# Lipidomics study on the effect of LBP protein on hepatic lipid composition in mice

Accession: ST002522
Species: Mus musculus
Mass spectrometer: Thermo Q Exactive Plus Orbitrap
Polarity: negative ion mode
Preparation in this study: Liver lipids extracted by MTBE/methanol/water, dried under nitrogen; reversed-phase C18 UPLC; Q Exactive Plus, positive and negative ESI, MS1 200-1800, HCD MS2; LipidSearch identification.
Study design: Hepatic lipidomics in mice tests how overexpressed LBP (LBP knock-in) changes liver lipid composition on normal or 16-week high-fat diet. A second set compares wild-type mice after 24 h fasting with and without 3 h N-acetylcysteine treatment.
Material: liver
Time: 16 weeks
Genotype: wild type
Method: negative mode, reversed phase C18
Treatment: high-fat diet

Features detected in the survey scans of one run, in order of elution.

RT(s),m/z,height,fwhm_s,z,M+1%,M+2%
745,214.4175,1.9e5,7,-,-,-
745,909.6334,1.9e5,7,-,-,-
745,874.6594,1.5e5,7,1,60,-
745,505.3291,1.5e5,18,-,-,-
745,942.6426,1.3e5,6,1,35,-
745,1009.6196,1.2e5,6,1,91,-
745,214.6684,1.1e5,5,-,-,-
745,999.5993,1.0e5,6,-,-,-
745,491.3558,9.7e4,17,1,45,-
745,1007.5662,8.0e4,6,-,-,-
745,289.8833,7.4e4,8,-,-,-
745,886.6489,6.5e4,7,-,-,-
746,730.5710,3.5e5,7,1,43,-
746,990.7036,3.2e5,7,1,57,24
746,226.7992,2.1e5,12,-,-,-
746,210.9477,1.4e5,23,-,-,-
746,236.1035,1.4e5,11,-,-,-
746,1645.3289,1.3e5,5,-,-,-
746,223.0264,1.3e5,5,-,-,-
746,361.1608,1.2e5,15,-,-,-
746,493.2383,1.1e5,16,-,-,-
746,344.1329,1.0e5,15,-,-,-
746,285.9064,7.8e4,17,-,-,-
746,214.9495,6.9e4,69,-,-,-
746,239.1271,6.4e4,17,-,-,-
746,301.5438,5.2e4,14,-,-,-
746,201.9388,5.1e4,15,-,-,-
747,863.6798,2.9e5,8,1,48,-
747,780.5863,2.7e5,5,1,45,-
747,1104.6060,2.5e5,11,-,-,-
747,1247.3004,2.4e5,5,1,117,106
747,377.2701,1.6e5,17,1,39,-
747,699.4742,9.0e4,28,1,67,-
747,1120.5886,7.7e4,15,-,-,-
747,691.5327,7.1e4,12,-,-,-
747,763.5708,7.0e4,14,-,-,-
747,390.9035,6.8e4,15,-,-,-
747,255.1946,6.4e4,78,-,-,-
747,209.0799,6.1e4,15,-,-,-
747,229.1789,5.1e4,51,-,-,-
747,223.9763,4.8e4,53,-,-,-
749,848.6436,3.6e5,12,-,-,-
749,683.5230,3.1e5,8,1,59,-
749,1045.5705,2.7e5,8,1,59,24
749,208.1644,2.6e5,7,-,-,-
749,1686.2928,2.2e5,7,1,123,-
749,207.9198,2.1e5,7,-,-,-
749,682.5265,1.1e5,4,-,-,-
749,208.1704,1.0e5,8,-,-,-
749,232.9298,9.9e4,15,-,-,-
749,313.1999,6.3e4,25,-,-,-
749,283.2259,6.3e4,29,-,-,-
749,206.9405,6.1e4,12,-,-,-
749,224.9168,5.6e4,7,-,-,-
749,298.9998,5.6e4,15,-,-,-
749,225.1619,5.5e4,5,-,-,-
749,522.1915,5.4e4,19,-,-,-
749,527.3556,5.3e4,152,-,-,-
749,460.3273,4.9e4,39,-,-,-
749,1112.5531,4.7e4,8,-,-,-
750,913.5605,4.0e5,8,1,48,-
750,1029.5996,3.4e5,10,1,61,22
750,883.6166,3.2e5,8,1,50,-
750,1097.5851,2.3e5,10,1,54,-
750,945.6355,2.2e5,7,1,69,48
750,976.5790,1.9e5,7,-,-,-
750,1113.5589,1.9e5,10,1,59,-
750,1025.5877,1.7e5,11,-,-,-
750,951.6035,1.6e5,8,-,-,-
750,1013.6218,1.6e5,7,1,38,-
750,1165.5738,1.6e5,11,1,48,-
750,1754.2857,1.5e5,5,1,122,-
750,981.5486,1.4e5,8,-,-,-
750,870.6624,1.3e5,4,-,-,-
750,973.5846,1.2e5,10,1,77,-
750,1018.5887,1.2e5,7,-,-,-
750,1181.5437,1.1e5,7,1,49,-
750,224.9107,1.1e5,7,-,-,-
750,1044.5666,9.7e4,6,-,-,-
750,1052.6027,9.6e4,15,-,-,-
750,221.1528,9.3e4,12,-,-,-
750,1049.5357,9.0e4,8,-,-,-
750,905.5968,7.7e4,10,-,-,-
750,297.2050,7.0e4,25,-,-,-
750,215.0649,6.9e4,130,-,-,-
750,363.8737,6.0e4,22,-,-,-
750,346.0154,4.6e4,15,-,-,-
750,259.1166,4.5e4,14,-,-,-
751,957.6002,3.3e5,10,1,63,48
751,1171.5887,2.0e5,8,1,89,-
751,233.1011,1.4e5,52,-,-,-
751,215.0904,1.3e5,30,-,-,-
751,1027.5861,1.2e5,8,-,-,-
751,1093.5742,1.1e5,9,-,-,-
751,1105.6083,1.1e5,8,-,-,-
751,307.0339,8.9e4,32,-,-,-
751,1041.5710,8.6e4,10,-,-,-
751,1081.6065,8.6e4,7,1,67,-
751,225.1112,8.1e4,53,-,-,-
751,1119.5774,6.6e4,7,-,-,-
751,243.1947,6.4e4,109,-,-,-
751,1109.5562,5.7e4,5,-,-,-
751,255.1219,5.6e4,138,-,-,-
751,380.2685,5.6e4,18,-,-,-
751,299.9584,5.2e4,28,-,-,-
753,709.5392,3.4e5,5,1,39,-
753,1239.5760,1.2e5,9,-,-,-
753,1233.5587,9.1e4,9,-,-,-
753,804.5709,6.7e4,16,-,-,-
753,243.0855,5.7e4,37,-,-,-
753,264.0283,5.0e4,98,-,-,-
754,844.6471,2.1e5,7,1,53,-
756,456.8583,1.2e5,155,-,-,-
757,763.6056,1.4e5,6,-,-,-
757,380.8606,4.9e4,24,-,-,-
761,756.5881,1.1e5,6,-,-,-
761,886.6494,7.5e4,8,-,-,-
761,588.6878,6.3e4,22,-,-,-
763,840.5696,2.2e5,8,1,52,-
763,798.5974,1.2e5,10,1,51,-
763,908.5567,1.1e5,7,1,53,-
764,254.9150,2.0e5,167,-,-,-
764,657.5602,1.7e5,7,-,-,-
764,492.8954,5.1e4,22,-,-,-
765,527.4438,8.7e4,6,-,-,-
765,764.6088,6.1e4,13,-,-,-
765,215.0237,6.0e4,15,-,-,-
767,706.5562,2.4e5,7,-,-,-
767,651.5473,1.1e5,7,-,-,-
767,634.8209,6.7e4,59,-,-,-
767,716.5932,5.4e4,7,-,-,-
767,215.0677,4.7e4,12,-,-,-
768,844.6392,4.1e5,6,-,-,-
768,936.5751,3.5e5,6,1,49,-
768,922.6555,2.2e5,7,1,65,-
768,990.6439,6.5e4,6,-,-,-
768,568.8365,5.5e4,58,-,-,-
768,511.8496,5.2e4,76,-,-,-
768,424.9086,4.7e4,55,-,-,-
769,859.6853,2.2e5,8,1,83,41
769,524.8452,1.1e5,152,-,-,-
769,508.8724,9.5e4,115,-,-,-
769,566.8338,7.7e4,28,-,-,-
769,279.8547,5.6e4,74,-,-,-
769,808.5285,5.5e4,8,-,-,-
769,1189.7591,5.4e4,19,1,83,-
769,228.1586,4.7e4,80,-,-,-
769,776.8120,4.4e4,24,-,-,-
771,420.9034,7.9e4,26,-,-,-
771,726.6210,6.3e4,8,-,-,-
771,506.8584,4.8e4,21,-,-,-
772,310.9288,4.0e5,170,-,-,-
772,964.6275,3.3e5,7,1,64,-
772,226.9641,1.5e5,275,-,-,-
772,372.8991,8.1e4,67,-,-,-
772,702.8080,6.1e4,67,-,-,-
772,728.8078,5.9e4,25,-,-,-
772,468.8322,5.1e4,55,-,-,-
772,712.8342,5.0e4,24,-,-,-
772,332.8576,4.6e4,26,-,-,-
772,792.7882,4.5e4,22,-,-,-
774,845.6376,3.3e5,7,1,49,21
774,732.5717,1.8e5,7,1,49,-
774,886.6111,1.5e5,7,-,-,-
774,901.6579,1.4e5,7,1,42,-
774,969.6442,1.0e5,7,-,-,-
774,782.6464,9.0e4,6,-,-,-
774,336.9393,8.0e4,181,-,-,-
774,810.5250,6.3e4,44,-,-,-
774,316.8847,5.8e4,115,-,-,-
774,536.8198,4.6e4,7,-,-,-
774,470.8693,4.6e4,26,-,-,-
774,636.8240,4.5e4,21,-,-,-
775,572.8494,1.5e5,58,-,-,-
775,714.8400,8.6e4,23,-,-,-
775,566.8999,6.6e4,59,-,-,-
776,871.6866,1.4e5,7,1,49,-
776,301.5423,1.1e5,8,-,-,-
776,644.8467,7.2e4,44,-,-,-
776,472.8307,6.4e4,78,-,-,-
776,537.8974,5.0e4,55,-,-,-
776,792.8559,5.0e4,23,-,-,-
776,594.8496,4.8e4,36,-,-,-
776,786.8393,4.5e4,25,-,-,-
776,802.8124,4.4e4,22,-,-,-
780,318.7350,3.5e5,72,-,-,-
780,768.4786,1.5e5,7,-,-,-
780,830.5922,4.5e4,16,-,-,-
780,240.8689,4.5e4,76,-,-,-
782,1117.6179,2.9e5,7,1,52,22
782,903.6292,2.3e5,7,1,58,55
782,971.6168,1.8e5,7,1,55,49
782,1185.6050,1.6e5,7,1,58,-
782,686.5725,1.4e5,5,-,-,-
782,991.6013,1.4e5,7,1,64,-
782,945.6838,1.1e5,5,1,52,-
782,975.6280,1.1e5,7,1,76,-
782,1127.5738,1.1e5,7,1,68,-
782,927.5762,1.1e5,5,-,-,-
782,785.6457,9.8e4,7,-,-,-
782,211.4176,9.5e4,7,-,-,-
782,1107.5906,9.3e4,7,-,-,-
782,1195.5601,9.1e4,7,-,-,-
782,1253.5910,8.9e4,7,-,-,-
782,930.6435,8.4e4,5,-,-,-
782,1179.5878,7.7e4,5,-,-,-
782,987.5994,5.8e4,5,-,-,-
782,1175.5753,5.5e4,5,-,-,-
783,835.6427,3.3e5,7,1,48,43
783,1059.5883,1.6e5,7,-,-,-
783,214.9982,1.4e5,78,-,-,-
783,1111.6011,1.3e5,7,1,48,-
783,1043.6152,1.3e5,7,1,71,-
783,1039.6034,1.2e5,7,1,58,50
783,862.6603,9.5e4,7,-,-,-
783,997.6184,8.6e4,5,1,88,-
783,1065.6072,6.7e4,5,1,76,-
783,1013.6727,5.6e4,5,-,-,-
783,1321.5801,5.4e4,7,-,-,-
783,959.6504,5.1e4,8,-,-,-
783,995.5651,5.0e4,7,-,-,-
786,219.8435,6.4e4,77,-,-,-
786,572.1747,4.5e4,15,-,-,-
787,858.6634,1.1e5,8,1,57,-
787,526.8645,5.9e4,55,-,-,-
787,312.8735,4.7e4,58,-,-,-
787,254.7729,4.5e4,55,-,-,-
790,792.7885,5.1e4,21,-,-,-
790,776.8123,5.1e4,25,-,-,-
791,722.4919,2.9e5,7,1,47,-
791,640.5853,1.6e5,6,-,-,-
791,719.4925,1.1e5,8,-,-,-
791,588.6878,1.1e5,25,-,-,-
791,630.5569,7.2e4,6,-,-,-
791,604.8060,4.8e4,25,-,-,-
791,637.5854,4.7e4,8,-,-,-
791,827.3859,4.7e4,10,-,-,-
793,262.7670,4.9e4,55,-,-,-
794,710.6267,3.1e5,8,1,52,13
794,700.5978,2.0e5,8,-,-,-
794,727.6172,6.6e4,6,-,-,-
794,672.7929,4.8e4,26,-,-,-
794,594.8415,4.5e4,14,-,-,-
795,604.8681,1.1e5,32,-,-,-
795,724.8006,6.6e4,54,-,-,-
795,364.8752,4.9e4,51,-,-,-
795,434.8595,4.5e4,36,-,-,-
797,695.5905,2.4e5,7,-,-,-
797,701.6014,2.0e5,8,1,39,17
797,512.8751,7.8e4,29,-,-,-
797,752.5980,7.1e4,6,-,-,-
797,550.8597,5.5e4,58,-,-,-
797,728.8077,4.8e4,26,-,-,-
797,760.8387,4.6e4,55,-,-,-
798,674.5823,3.9e5,7,1,46,32
798,724.8685,1.0e5,58,-,-,-
798,586.6859,6.4e4,21,-,-,-
798,618.8469,5.9e4,80,-,-,-
798,686.8338,5.1e4,55,-,-,-
798,662.8318,5.1e4,32,-,-,-
798,802.8131,5.0e4,23,-,-,-
798,587.6874,5.0e4,21,-,-,-
800,790.5163,6.9e4,7,-,-,-
800,740.6377,4.5e4,7,-,-,-
801,592.8329,9.2e4,30,-,-,-
801,665.5625,8.6e4,5,-,-,-
801,720.5722,8.3e4,7,-,-,-
801,262.8046,6.2e4,56,-,-,-
802,492.8956,4.5e4,29,-,-,-
804,764.5014,2.3e5,7,1,50,-
804,682.5953,1.3e5,7,-,-,-
804,672.5667,1.1e5,6,-,-,-
804,683.5985,9.4e4,4,-,-,-
804,420.9034,6.6e4,28,-,-,-
804,978.6447,5.6e4,6,-,-,-
805,832.6391,3.3e5,7,1,57,52
805,924.5747,3.1e5,7,1,57,-
805,910.6555,2.4e5,7,1,53,-
805,874.6944,2.3e5,7,1,63,-
805,646.8529,9.8e4,33,-,-,-
805,864.6652,7.8e4,6,-,-,-
805,748.5070,5.0e4,10,-,-,-
806,847.6860,1.4e5,7,1,47,-
806,796.5280,6.7e4,6,-,-,-
808,668.5720,2.7e5,7,-,-,-
808,695.5909,1.2e5,6,-,-,-
808,580.8637,6.2e4,26,-,-,-
808,885.7029,5.6e4,7,-,-,-
808,214.9522,5.5e4,29,-,-,-
808,472.9137,5.2e4,162,-,-,-
808,730.8192,4.6e4,25,-,-,-
809,1018.7362,1.5e5,6,1,61,-
809,1086.7233,6.3e4,6,-,-,-
812,301.5419,1.1e5,14,-,-,-
812,766.5338,6.0e4,8,-,-,-
812,215.0236,5.2e4,53,-,-,-
812,379.9189,4.7e4,81,-,-,-
812,396.8899,4.5e4,34,-,-,-
813,917.6448,3.8e5,7,1,50,35
813,1131.6338,3.7e5,7,1,52,18
813,985.6322,2.7e5,8,1,53,53
813,989.6430,2.0e5,7,1,50,-
813,1057.6304,1.9e5,7,1,70,-
813,1073.6028,1.7e5,7,1,43,-
813,1005.6157,1.7e5,7,1,68,-
813,799.6622,1.6e5,7,-,-,-
813,941.5924,1.5e5,7,1,57,-
813,214.9214,1.4e5,7,-,-,-
813,1053.6197,1.4e5,8,1,62,57
813,876.6768,1.4e5,8,-,-,-
813,402.8822,1.2e5,274,-,-,-
813,1012.6453,1.2e5,7,-,-,-
813,943.6480,1.2e5,7,1,93,-
813,459.3239,1.2e5,18,1,29,-
813,1141.5891,1.1e5,7,1,68,-
813,1193.6034,1.0e5,8,1,75,-
813,1121.6039,1.0e5,10,1,60,-
813,1004.6106,9.5e4,6,-,-,-
813,1209.5774,9.5e4,8,1,63,-
813,973.6649,9.2e4,6,-,-,-
813,335.8887,8.5e4,10,-,-,-
813,215.1724,8.4e4,7,-,-,-
813,1001.6151,8.3e4,6,1,92,-
813,912.6520,7.9e4,6,-,-,-
813,1189.5912,7.9e4,8,-,-,-
813,1009.5805,7.5e4,7,-,-,-
813,325.8600,5.7e4,76,-,-,-
813,201.9391,5.0e4,25,-,-,-
813,217.1059,5.0e4,53,-,-,-
813,225.8954,4.9e4,105,-,-,-
813,1183.5766,4.9e4,7,-,-,-
815,1199.6212,1.9e5,8,1,64,27
815,1125.6172,1.6e5,7,1,60,-
815,1267.6065,1.1e5,8,1,59,-
815,1079.6211,8.3e4,5,-,-,-
815,1011.6340,7.5e4,7,-,-,-
815,805.6182,7.2e4,10,1,53,-
815,236.1036,6.4e4,25,-,-,-
815,1261.5881,6.3e4,7,1,71,-
815,214.9279,6.0e4,6,-,-,-
815,1277.5643,5.8e4,7,-,-,-
816,491.3562,7.0e4,30,-,-,-
816,289.8834,6.2e4,48,-,-,-
816,215.0670,5.7e4,43,-,-,-
816,1335.5968,5.3e4,8,-,-,-
816,1345.5519,5.2e4,5,-,-,-
816,203.0905,5.2e4,15,-,-,-
816,202.9379,5.0e4,27,-,-,-
816,1148.6167,4.9e4,5,-,-,-
816,299.2207,4.5e4,72,-,-,-
819,872.6786,1.6e5,7,1,59,-
819,395.8909,7.7e4,151,-,-,-
820,636.8238,5.4e4,11,-,-,-
820,254.7728,4.7e4,10,-,-,-
822,580.8628,6.1e4,14,-,-,-
823,330.8649,5.5e4,8,-,-,-
824,258.9139,1.5e5,275,-,-,-
824,294.9512,1.5e5,166,-,-,-
824,660.8202,7.2e4,44,-,-,-
824,614.8251,4.4e4,12,-,-,-
826,656.8813,2.1e5,103,-,-,-
826,646.8530,1.3e5,101,-,-,-
826,521.9099,6.6e4,162,-,-,-
826,662.8328,5.4e4,14,-,-,-
826,527.8675,4.9e4,7,-,-,-
826,740.8427,4.7e4,12,-,-,-
827,760.6031,2.9e5,7,1,54,-
827,705.5928,2.6e5,6,1,56,-
827,791.5326,1.2e5,6,1,51,-
827,726.5357,1.2e5,6,-,-,-
827,646.6106,1.1e5,6,-,-,-
827,728.5339,1.1e5,6,-,-,-
827,568.8367,1.0e5,94,-,-,-
827,781.5027,7.9e4,6,-,-,-
827,265.9489,5.1e4,52,-,-,-
827,438.8710,5.1e4,169,-,-,-
827,506.8578,5.0e4,10,-,-,-
827,459.8806,5.0e4,10,-,-,-
827,406.8778,5.0e4,37,-,-,-
827,730.8170,4.8e4,12,-,-,-
827,366.8722,4.8e4,11,-,-,-
827,209.1164,4.7e4,19,-,-,-
827,589.8975,4.7e4,12,-,-,-
827,243.0856,4.5e4,59,-,-,-
829,780.5325,2.9e5,7,1,50,-
829,598.8501,2.3e5,105,-,-,-
829,362.9385,1.9e5,169,-,-,-
829,572.8491,1.3e5,103,-,-,-
829,512.8756,1.1e5,20,-,-,-
829,316.8723,9.7e4,169,-,-,-
829,498.8461,7.2e4,90,-,-,-
829,370.8840,5.5e4,76,-,-,-
829,686.8344,5.0e4,10,-,-,-
829,297.1686,4.9e4,64,-,-,-
830,698.6257,3.6e5,7,1,53,-
830,530.8622,2.6e5,167,-,-,-
830,688.5978,1.7e5,7,-,-,-
830,536.8805,1.6e5,103,-,-,-
830,650.8642,1.5e5,92,-,-,-
830,556.8775,1.3e5,85,-,-,-
